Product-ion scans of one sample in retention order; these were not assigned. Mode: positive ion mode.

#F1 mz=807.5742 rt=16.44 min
[124.9994 35] / [146.9813 44] / [184.0735 999] / [185.0772 118] / [624.5055 46]
[807.5682 138]

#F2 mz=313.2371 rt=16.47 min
[57.0307 8] / [57.0708 47] / [71.0865 29] / [74.0975 79] / [85.1002 15]
[91.0521 79] / [109.1022 23] / [125.0941 34] / [141.0925 18] / [149.0192 45]
[158.1569 28] / [159.1380 20] / [206.9991 16] / [214.2532 90] / [220.8632 30]
[229.0006 35] / [248.0485 39] / [248.0805 6] / [262.9323 40] / [262.9591 8]
[267.1614 34] / [268.2656 6] / [313.2362 999]

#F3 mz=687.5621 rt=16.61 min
[191.1251 6] / [372.2324 14] / [564.1162 13] / [607.0327 5] / [669.2459 7]
[681.1669 36] / [687.5634 999]

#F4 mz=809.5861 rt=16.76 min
[86.0973 37] / [87.0419 30] / [96.0912 35] / [146.9827 37] / [184.0736 999]
[185.0775 128] / [626.5210 53] / [650.0856 34] / [750.5112 65] / [809.5784 178]

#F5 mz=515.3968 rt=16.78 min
[57.0698 712] / [67.0143 34] / [71.0861 48] / [74.0315 38] / [83.0500 44]
[86.0949 168] / [89.0590 80] / [99.1157 86] / [101.0585 32] / [127.1113 126]
[133.0859 42] / [146.9824 389] / [197.1547 35] / [205.1039 34] / [207.0358 60]
[227.1662 33] / [245.1747 84] / [271.1496 39] / [277.0596 32] / [295.1915 43]
[311.2581 228] / [333.2413 39] / [371.2806 999] / [372.2861 139] / [413.1940 42]
[443.2586 62] / [457.2340 585] / [497.2251 54] / [497.3818 95]

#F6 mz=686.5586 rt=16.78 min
[442.3114 5] / [456.8338 10] / [674.4374 17] / [686.5596 999]

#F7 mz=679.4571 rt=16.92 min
[59.0482 90] / [89.0612 384] / [103.0782 176] / [107.0669 32] / [113.1018 135]
[144.0765 62] / [147.1038 308] / [184.0729 999] / [185.0748 118] / [319.1968 108]
[359.1664 34] / [395.7353 193] / [446.1778 183] / [451.3025 38] / [495.2680 61]
[496.2956 123] / [497.3877 137] / [511.2420 91] / [512.2520 36] / [551.3293 685]
[556.8314 60] / [566.3586 48] / [597.2531 38] / [607.3916 463] / [643.8715 115]
[663.4529 551] / [679.4611 233]

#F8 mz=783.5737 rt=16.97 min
[83.0876 40] / [86.0960 146] / [87.0999 49] / [107.0877 48] / [146.9821 158]
[184.0739 999] / [185.0759 126] / [578.5226 43] / [600.5016 203] / [601.5111 44]
[723.4946 60] / [724.4964 275] / [725.5022 41] / [783.5720 539]

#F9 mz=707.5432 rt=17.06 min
[184.0745 18] / [246.1377 12] / [432.1562 11] / [466.4793 8] / [470.9577 6]
[498.4039 15] / [520.6587 23] / [590.2236 6] / [607.3811 5] / [648.9833 9]
[690.0997 34] / [701.7770 6] / [703.0784 13] / [707.5427 999]

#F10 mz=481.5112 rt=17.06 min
[57.0687 25] / [58.0293 6] / [71.0848 22] / [85.0990 51] / [177.1112 6]
[184.0690 8] / [186.2208 129] / [223.0633 10] / [239.1495 9] / [242.2829 8]
[270.3165 108] / [271.2755 7] / [271.3177 19] / [341.1729 5] / [464.4275 18]
[481.5109 999]

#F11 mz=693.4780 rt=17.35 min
[59.0492 21] / [86.0937 9] / [146.9812 10] / [167.0329 18] / [173.0945 11]
[175.0888 8] / [181.1555 15] / [184.0739 123] / [184.1221 10] / [184.8139 6]
[185.0748 18] / [311.1323 7] / [313.2785 24] / [342.2001 7] / [385.3599 6]
[430.0830 15] / [457.2223 13] / [498.3831 13] / [502.3056 10] / [520.3201 10]
[549.2062 28] / [558.2917 15] / [565.8773 6] / [566.3990 7] / [619.3796 24]
[622.4797 12] / [635.9667 7] / [639.9078 14] / [648.2604 13] / [679.0355 7]
[693.4758 999]

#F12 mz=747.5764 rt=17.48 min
[105.1117 29] / [127.9383 14] / [184.0744 24] / [229.1371 13] / [295.1741 16]
[337.2700 22] / [407.2032 7] / [480.3318 14] / [607.5044 6] / [730.5347 6]
[737.4106 15] / [745.9316 5] / [747.5761 999]

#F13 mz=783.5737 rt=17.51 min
[86.0963 35] / [146.9819 51] / [184.0743 999] / [185.0769 146] / [578.5251 46]
[600.5048 99] / [724.5019 50] / [783.5731 192]

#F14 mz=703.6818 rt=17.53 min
[184.0734 31] / [340.2940 14] / [363.3352 192] / [373.1009 17] / [374.3102 6]
[525.8738 10] / [576.9902 7] / [621.1657 8] / [672.4141 10] / [673.0906 6]
[679.6196 37] / [681.4330 7] / [703.6792 999]

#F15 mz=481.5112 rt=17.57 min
[57.0681 28] / [71.0834 10] / [87.0994 10] / [95.0880 13] / [99.1174 16]
[186.2210 103] / [187.2276 23] / [205.1955 7] / [214.2523 68] / [242.2833 21]
[243.2830 20] / [270.3128 11] / [404.7889 10] / [417.1959 11] / [478.3280 15]
[478.5426 5] / [481.5103 999]

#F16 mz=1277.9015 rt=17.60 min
[756.5552 33] / [782.5685 27] / [1052.8827 11] / [1116.8749 10] / [1212.3267 11]
[1235.6270 8] / [1274.5181 6] / [1277.9037 999]

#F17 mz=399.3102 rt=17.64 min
[57.0677 16] / [71.0851 23] / [72.0885 14] / [83.0837 15] / [85.1027 12]
[86.0975 75] / [87.1023 13] / [95.0851 8] / [104.1071 9] / [125.0024 8]
[147.0831 13] / [166.0586 9] / [181.0226 27] / [186.2210 38] / [187.2267 92]
[188.2302 51] / [208.9909 9] / [214.9150 9] / [222.0267 10] / [280.1158 11]
[295.1951 62] / [296.1968 11] / [303.1009 10] / [319.1964 158] / [320.1991 35]
[321.2108 234] / [322.2226 16] / [367.0349 14] / [383.1797 8] / [399.3089 999]

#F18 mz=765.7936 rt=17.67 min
[86.0952 39] / [130.1581 36] / [186.2228 33] / [369.3852 999] / [370.3896 106]
[397.4171 652] / [398.4209 42] / [478.3314 42] / [625.5228 35]

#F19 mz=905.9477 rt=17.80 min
[86.8792 7] / [191.1836 12] / [397.4171 9] / [397.4367 6] / [398.4233 37]
[482.7537 5] / [509.2782 8] / [509.4059 29] / [509.5355 16] / [509.5544 7]
[510.1105 5] / [752.7761 30] / [781.0463 21] / [880.6530 11] / [896.7430 19]
[903.0972 12] / [905.9464 999]

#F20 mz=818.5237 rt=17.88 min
[419.4058 12] / [420.4024 30] / [421.3007 9] / [421.4016 13] / [673.4341 5]
[750.8869 9] / [787.1837 9] / [806.0318 18] / [809.1141 16] / [818.5220 999]

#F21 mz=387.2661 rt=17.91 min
[86.0973 111] / [124.9991 31] / [181.0263 42] / [295.1955 999] / [296.1992 149]

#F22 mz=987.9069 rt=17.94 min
[327.0175 29] / [419.3927 26] / [432.8686 5] / [589.4724 12] / [591.4992 142]
[591.7189 7] / [591.9387 12] / [593.1826 13] / [603.5137 9] / [741.1126 38]
[766.0560 8] / [903.7965 7] / [955.9820 10] / [964.5706 30] / [965.9380 103]
[966.0407 11] / [970.5701 21] / [977.9896 39] / [979.2411 21] / [982.7744 17]
[984.4351 107] / [984.5801 9] / [985.5181 10] / [987.9059 999]

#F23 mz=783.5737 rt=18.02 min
[71.0715 70] / [71.0842 45] / [91.0549 47] / [146.9800 277] / [184.0730 999]
[185.0777 278] / [201.1047 37] / [367.1871 40] / [387.0596 37] / [478.3307 34]
[498.8918 38] / [525.3197 40] / [557.7512 51] / [577.5273 71] / [578.5178 46]
[600.5016 241] / [723.5024 30] / [724.5013 195] / [725.4956 69] / [757.5591 30]
[783.5735 481]

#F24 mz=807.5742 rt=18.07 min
[184.0741 999] / [185.0763 134] / [478.3290 41] / [807.5731 126]

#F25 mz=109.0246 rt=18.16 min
[76.9266 227] / [76.9962 38] / [79.0134 254] / [88.9653 11] / [92.9851 13]
[99.9471 73] / [109.0241 999]

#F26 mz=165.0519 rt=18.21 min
[56.9446 38] / [88.9698 68] / [102.0186 31] / [132.9023 44] / [132.9586 999]
[133.0336 68] / [133.0948 48] / [147.0408 79] / [148.9600 61] / [149.0013 34]
[165.0510 648]

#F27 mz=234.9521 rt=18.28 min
[109.8490 11] / [176.1857 10] / [202.9322 119] / [202.9537 64] / [203.0082 169]
[203.0293 212] / [216.9477 56] / [217.0220 41] / [217.0800 77] / [217.1243 44]
[218.1907 15] / [218.9163 72] / [234.9525 999]

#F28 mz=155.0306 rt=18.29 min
[84.9578 31] / [95.0077 69] / [110.9722 37] / [122.9298 251] / [123.0032 999]
[136.9832 40] / [155.0298 336]

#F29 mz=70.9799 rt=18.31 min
[70.9814 662] / [71.0489 999] / [71.0861 36] / [71.1037 6] / [71.2151 11]

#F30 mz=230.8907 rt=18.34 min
[84.9578 58] / [156.8877 60] / [180.9689 55] / [186.9001 273] / [198.9409 999]
[198.9954 258] / [199.0210 98] / [199.9358 65] / [200.9292 50] / [212.8849 38]
[212.9513 62] / [212.9738 144] / [212.9994 314] / [216.9486 121] / [221.9043 63]
[230.8930 762]

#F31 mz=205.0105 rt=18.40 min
[84.9567 57] / [124.9635 80] / [144.8655 42] / [154.9753 111] / [160.0053 45]
[160.8974 50] / [168.9868 55] / [172.8667 65] / [172.9408 54] / [172.9864 837]
[174.9843 77] / [175.0532 83] / [177.0067 66] / [186.9813 64] / [187.0018 999]
[187.0499 38] / [188.9386 66] / [195.9561 57] / [205.0126 914]

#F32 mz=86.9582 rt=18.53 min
[57.0178 175] / [58.9815 21] / [59.0083 161] / [68.9833 242] / [86.9611 999]

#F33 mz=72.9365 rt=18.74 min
[50.4900 187] / [55.0532 360] / [55.2680 55] / [56.9628 182] / [58.4785 196]
[58.9688 567] / [58.9975 23] / [59.4977 34] / [60.9844 169] / [63.9853 272]
[70.9965 91] / [72.9366 999]

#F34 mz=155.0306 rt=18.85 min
[58.9541 37] / [59.0061 30] / [75.0023 187] / [76.9981 65] / [78.9652 54]
[78.9868 90] / [84.9596 212] / [88.9814 40] / [89.0184 69] / [90.9053 215]
[92.9930 168] / [95.0088 999] / [106.9531 195] / [109.0246 42] / [118.9213 128]
[118.9385 106] / [119.0077 38] / [122.9505 54] / [123.0020 313] / [124.9645 180]
[127.9465 32] / [137.0067 98] / [137.0311 42]

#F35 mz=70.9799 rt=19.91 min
[70.9422 29] / [70.9803 318] / [71.0492 999] / [71.0881 86] / [71.2720 12]

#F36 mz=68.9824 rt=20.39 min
[59.9658 999]

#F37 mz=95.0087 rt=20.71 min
[56.9901 41] / [60.9876 234] / [62.9802 324] / [64.9995 149] / [75.0011 152]
[76.9976 999] / [92.9958 110]

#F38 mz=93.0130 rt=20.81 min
[60.9500 133] / [60.9874 999] / [62.9868 117] / [74.9307 75] / [75.0037 885]
[85.9652 58] / [93.0114 109]

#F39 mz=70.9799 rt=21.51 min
[55.0006 232] / [70.9804 999]

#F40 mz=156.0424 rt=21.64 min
[78.9853 743] / [81.9654 799] / [82.0001 69] / [89.9670 73] / [95.0074 320]
[110.9904 353] / [112.0500 999] / [117.9313 590] / [117.9515 117] / [120.9484 639]
[122.9166 85] / [123.9290 317] / [124.9526 637] / [138.9256 178] / [138.9501 155]
[156.0444 401]

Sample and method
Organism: Mus musculus
Acquired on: 6545 Q-TOF LC/MS
Health: healthy
Material: bronchoalveolar lavage fluid
Extract: chloroform-methanol-water (1:3:1)
Latitude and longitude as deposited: 40.00 N, 83.02 W
Treatment: untreated
Data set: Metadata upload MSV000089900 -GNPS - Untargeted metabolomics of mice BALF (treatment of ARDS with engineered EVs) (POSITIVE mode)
